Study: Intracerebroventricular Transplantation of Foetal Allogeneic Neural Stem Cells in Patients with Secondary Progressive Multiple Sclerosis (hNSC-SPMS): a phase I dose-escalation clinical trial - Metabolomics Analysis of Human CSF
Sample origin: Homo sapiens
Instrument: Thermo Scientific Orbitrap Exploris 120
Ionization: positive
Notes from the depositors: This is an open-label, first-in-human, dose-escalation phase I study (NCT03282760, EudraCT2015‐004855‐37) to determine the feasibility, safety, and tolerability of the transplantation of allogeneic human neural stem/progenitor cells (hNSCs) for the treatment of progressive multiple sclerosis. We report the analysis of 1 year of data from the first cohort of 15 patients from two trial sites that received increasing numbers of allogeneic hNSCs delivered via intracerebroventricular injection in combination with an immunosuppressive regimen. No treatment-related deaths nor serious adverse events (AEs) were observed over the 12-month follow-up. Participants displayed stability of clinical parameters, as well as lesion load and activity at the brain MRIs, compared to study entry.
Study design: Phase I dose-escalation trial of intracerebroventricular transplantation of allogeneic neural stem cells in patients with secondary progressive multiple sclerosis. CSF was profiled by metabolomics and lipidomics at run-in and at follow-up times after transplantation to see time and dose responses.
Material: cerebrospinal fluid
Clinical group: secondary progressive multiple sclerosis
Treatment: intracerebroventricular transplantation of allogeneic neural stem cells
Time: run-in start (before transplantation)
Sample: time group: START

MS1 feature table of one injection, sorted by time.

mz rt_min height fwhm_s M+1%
177.9812 3.83 2.3e5 4 -
100.9320 3.83 2.2e5 4 -
77.0012 3.83 2.1e5 3 -
105.0088 3.83 1.9e5 3 -
437.2946 3.83 1.7e5 2 -
279.5419 3.83 1.7e5 4 -
206.0176 3.83 1.6e5 4 -
234.1320 3.83 8.4e5 5 39
200.0005 3.83 7.6e5 4 -
259.0286 3.83 3.9e5 2 -
137.0375 3.83 3.4e5 5 -
129.5357 3.83 3.3e5 5 -
333.5476 3.83 2.7e5 4 -
165.9828 3.83 2.7e5 5 -
166.9801 3.83 2.4e5 3 -
427.2975 3.83 2.3e5 3 71
69.4950 3.83 2.2e5 4 -
161.4944 3.83 2.1e5 4 -
169.0059 3.83 2.1e5 5 -
813.6847 3.83 1.8e5 2 -
254.6451 3.83 1.7e5 4 -
249.9573 3.83 1.7e5 4 -
336.3262 3.83 1.3e5 1 -
188.0004 3.83 6.0e5 5 -
593.1580 3.83 5.5e5 19 -
200.9957 3.83 4.8e5 5 -
421.7724 3.83 4.5e5 3 -
155.9874 3.83 3.8e5 5 -
164.9813 3.83 3.5e5 2 -
296.5380 3.83 3.2e5 4 51
193.5039 3.83 3.0e5 4 -
161.9953 3.83 2.6e5 4 -
131.0217 3.83 2.2e5 6 -
400.7659 3.83 1.9e5 3 -
117.0244 3.83 1.9e5 4 -
248.6492 3.83 1.6e5 3 -
419.7659 3.83 1.6e5 3 -
327.2531 3.83 1.6e5 16 -
405.8243 3.83 1.6e5 3 -
106.5203 3.83 1.3e5 3 -
105.5201 3.84 7.0e5 3 -
117.5301 3.84 4.3e5 6 -
184.4854 3.84 4.1e5 4 -
521.1357 3.84 3.7e5 15 36
168.9985 3.84 2.9e5 2 -
72.9372 3.84 2.7e5 1 -
96.9609 3.84 2.4e5 6 -
67.9959 3.84 2.4e5 3 -
397.3326 3.84 1.4e5 4 -
107.0199 3.84 8.4e5 2 -
119.0295 3.84 6.8e5 4 -
139.0410 3.84 5.9e5 4 -
119.5139 3.84 3.1e5 6 -
78.5002 3.84 1.8e5 3 -
406.3382 3.84 1.3e5 4 -
224.9917 3.84 1.2e5 4 -
105.0164 3.85 5.1e5 3 -
89.0109 3.85 4.8e5 4 -
119.5230 3.85 4.3e5 5 -
300.0551 3.85 3.3e5 4 -
407.8198 3.85 2.7e5 5 -
196.9938 3.85 2.5e5 4 -
150.9958 3.85 2.4e5 7 -
247.4678 3.85 2.0e5 6 -
113.0294 3.85 1.8e5 3 -
702.2141 3.85 1.6e5 9 -
140.9812 3.85 1.4e5 4 -
119.0257 3.85 1.3e5 4 -
669.1747 3.85 1.1e5 4 -
149.9880 3.85 8.6e5 5 -
147.0309 3.85 8.4e5 7 -
114.9643 3.85 7.0e5 6 -
172.0055 3.85 6.6e5 6 -
296.0380 3.85 5.9e5 6 -
173.0301 3.85 4.5e5 12 -
172.9775 3.85 3.1e5 5 -
108.0151 3.85 2.5e5 7 -
128.9509 3.85 2.1e5 4 -
90.5098 3.85 1.9e5 3 -
131.0350 3.86 4.7e5 2 -
555.1764 3.86 3.5e5 33 -
251.9346 3.86 2.7e5 4 -
129.9791 3.86 2.5e5 6 -
115.5271 3.86 1.8e5 2 -
313.9289 3.86 1.7e5 6 -
160.0055 3.86 1.3e5 2 -
575.1057 3.86 1.2e5 12 -
125.5296 3.86 4.9e5 5 -
98.0162 3.86 3.7e5 3 -
121.9580 3.86 3.6e5 5 -
595.1558 3.86 1.9e5 14 43
172.9905 3.86 1.8e5 6 -
150.9882 3.86 1.4e5 2 -
127.9795 3.86 1.4e5 5 -
133.9747 3.86 1.3e5 8 -
156.9906 3.87 8.8e5 8 -
201.9909 3.87 3.0e5 3 -
141.9950 3.87 2.3e5 6 -
203.0811 3.87 2.3e5 3 -
125.9643 3.87 2.0e5 5 -
300.9206 3.87 1.8e5 5 -
227.9437 3.87 1.5e5 4 -
554.1762 3.87 7.3e5 36 -
150.0142 3.87 3.0e5 14 -
193.9891 3.87 2.2e5 5 -
249.9389 3.87 2.2e5 6 -
174.1277 3.87 2.0e5 37 -
127.9722 3.87 2.0e5 5 -
101.0115 3.87 1.3e5 5 -
193.9990 3.87 8.2e4 2 -
108.0231 3.88 4.9e5 5 -
166.9907 3.88 2.4e5 4 -
114.9672 3.88 4.0e5 3 -
138.4800 3.88 3.4e5 5 -
668.1777 3.88 1.6e5 6 -
954.9764 3.89 4.2e5 1 -
318.8867 3.89 3.2e5 4 -
132.0037 3.89 2.9e5 13 -
83.0605 3.89 2.1e5 11 -
130.1591 3.89 1.2e5 4 -
213.9829 3.89 1.2e5 2 -
955.1907 3.89 4.2e5 1 -
891.3791 3.89 2.0e5 2 -
118.0165 3.89 1.7e5 3 -
123.0405 3.89 1.7e5 5 -
954.9048 3.89 1.2e5 6 -
610.1850 3.89 1.2e5 4 -
165.9942 3.89 1.2e5 4 -
174.9534 3.90 4.8e5 3 -
835.9819 3.90 3.3e5 2 -
890.3788 3.90 2.0e5 6 -
835.7942 3.90 2.0e5 8 -
954.1206 3.90 1.4e5 8 -
536.1664 3.90 1.1e5 8 -
131.9299 3.90 2.1e5 3 -
955.6214 3.90 1.7e5 2 -
297.0367 3.90 1.0e5 3 -
556.1728 3.91 2.3e5 32 -
199.0294 3.91 1.5e5 11 -
611.1685 3.91 1.2e5 13 -
110.0088 3.91 1.1e5 2 -
955.1200 3.91 4.3e5 3 -
890.5795 3.91 3.2e5 2 -
891.7133 3.91 3.1e5 1 -
835.0451 3.91 3.0e5 2 -
955.0498 3.91 2.6e5 5 -
891.5131 3.92 4.8e5 2 -
834.9206 3.92 3.4e5 2 -
891.6456 3.92 2.9e5 3 -
955.4065 3.92 2.7e5 2 -
92.5036 3.92 1.2e5 3 -
190.0714 3.92 1.0e5 5 -
891.7799 3.92 3.9e5 2 -
834.7946 3.92 1.5e5 5 -
631.1925 3.92 8.7e4 1 -
282.9104 3.92 2.6e5 4 -
785.8058 3.92 2.1e5 3 -
954.1918 3.92 1.6e5 3 -
110.5416 3.92 1.2e5 9 -
67.9958 3.92 1.1e5 2 -
834.9805 3.93 3.7e5 3 -
955.2631 3.93 2.6e5 5 -
835.8563 3.93 2.4e5 6 -
786.6891 3.93 2.0e5 2 -
786.0428 3.93 1.4e5 2 -
241.8839 3.93 9.0e4 2 -
103.0091 3.93 8.1e4 11 -
786.9238 3.93 2.5e5 3 -
954.4781 3.93 1.3e5 2 -
98.0161 3.93 1.2e5 3 -
835.9193 3.94 3.4e5 2 -
955.3348 3.94 2.9e5 3 -
891.3116 3.94 2.1e5 2 -
103.9556 3.94 1.1e5 8 -
108.5177 3.94 1.0e5 8 -
954.0503 3.94 3.3e5 4 -
786.7479 3.94 2.4e5 4 -
834.7298 3.94 1.2e5 2 -
137.0375 3.94 1.0e5 4 -
890.7139 3.95 2.9e5 1 -
890.3130 3.95 2.0e5 5 -
835.7309 3.95 1.8e5 2 -
743.2065 3.95 1.3e5 3 -
535.1705 3.95 9.8e4 8 -
295.8831 3.95 7.2e4 3 -
890.4450 3.95 1.6e5 2 -
336.9097 3.95 7.6e4 2 -
836.0435 3.96 3.1e5 1 -
891.5793 3.96 2.9e5 7 -
835.6689 3.96 1.9e5 2 -
114.5189 3.96 1.2e5 2 -
110.0088 3.96 9.1e4 5 -
125.5356 3.96 8.1e4 5 -
155.9873 3.96 6.9e4 6 -
251.2006 3.96 6.2e4 3 -
891.8464 3.97 2.2e5 2 -
785.7477 3.97 1.7e5 2 -
954.2635 3.97 1.3e5 2 -
836.1066 3.97 1.2e5 4 -
952.7584 3.97 1.0e5 2 -
